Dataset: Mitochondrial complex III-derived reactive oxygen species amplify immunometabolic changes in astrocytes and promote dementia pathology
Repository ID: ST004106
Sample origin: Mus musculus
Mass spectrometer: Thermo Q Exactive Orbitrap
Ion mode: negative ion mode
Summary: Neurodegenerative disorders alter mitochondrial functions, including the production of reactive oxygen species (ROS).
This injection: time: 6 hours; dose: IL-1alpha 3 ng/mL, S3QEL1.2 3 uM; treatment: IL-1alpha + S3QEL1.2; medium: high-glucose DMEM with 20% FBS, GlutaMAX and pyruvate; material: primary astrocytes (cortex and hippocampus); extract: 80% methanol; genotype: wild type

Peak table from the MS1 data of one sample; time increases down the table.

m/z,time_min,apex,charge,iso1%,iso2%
363.034,15.71,2.9e4,-,-,-
202.029,15.71,2.9e4,-,-,-
385.016,15.73,1.6e5,-,-,-
313.186,15.73,1.2e5,-,-,-
347.060,15.73,1.0e5,-,-,-
185.090,15.73,9.6e4,-,-,-
175.025,15.73,8.2e4,-,-,-
433.144,15.73,5.5e4,-,-,-
720.969,15.73,4.9e4,-,-,-
115.921,15.73,4.2e4,-,-,-
438.082,15.73,3.9e4,-,-,-
195.051,15.73,2.9e4,-,-,-
229.080,15.73,2.9e4,-,-,-
227.101,15.75,2.3e5,1,9,-
601.009,15.75,1.7e5,1,17,-
402.995,15.75,1.5e5,-,-,-
237.124,15.75,1.1e5,-,-,-
154.062,15.75,1.1e5,-,-,-
287.110,15.75,1.1e5,1,19,-
154.928,15.75,8.3e4,-,-,-
241.086,15.75,7.8e4,-,-,-
309.104,15.75,3.9e4,-,-,-
435.204,15.75,2.8e4,-,-,-
289.010,15.77,2.3e5,2,23,-
132.030,15.77,9.8e4,-,-,-
145.103,15.77,7.7e4,-,-,-
239.140,15.77,4.2e4,-,-,-
121.040,15.77,2.9e4,-,-,-
698.986,15.79,8.6e4,-,-,-
363.021,15.79,5.9e4,-,-,-
334.892,15.79,3.9e4,-,-,-
170.997,15.79,3.4e4,-,-,-
145.093,15.81,1.1e5,-,-,-
126.056,15.81,6.2e4,-,-,-
622.990,15.81,4.2e4,-,-,-
96.966,15.81,3.1e4,-,-,-
369.113,15.81,2.8e4,-,-,-
411.150,15.84,3.6e4,-,-,-
248.023,15.86,3.5e5,1,9,6
204.033,15.86,1.8e5,-,-,-
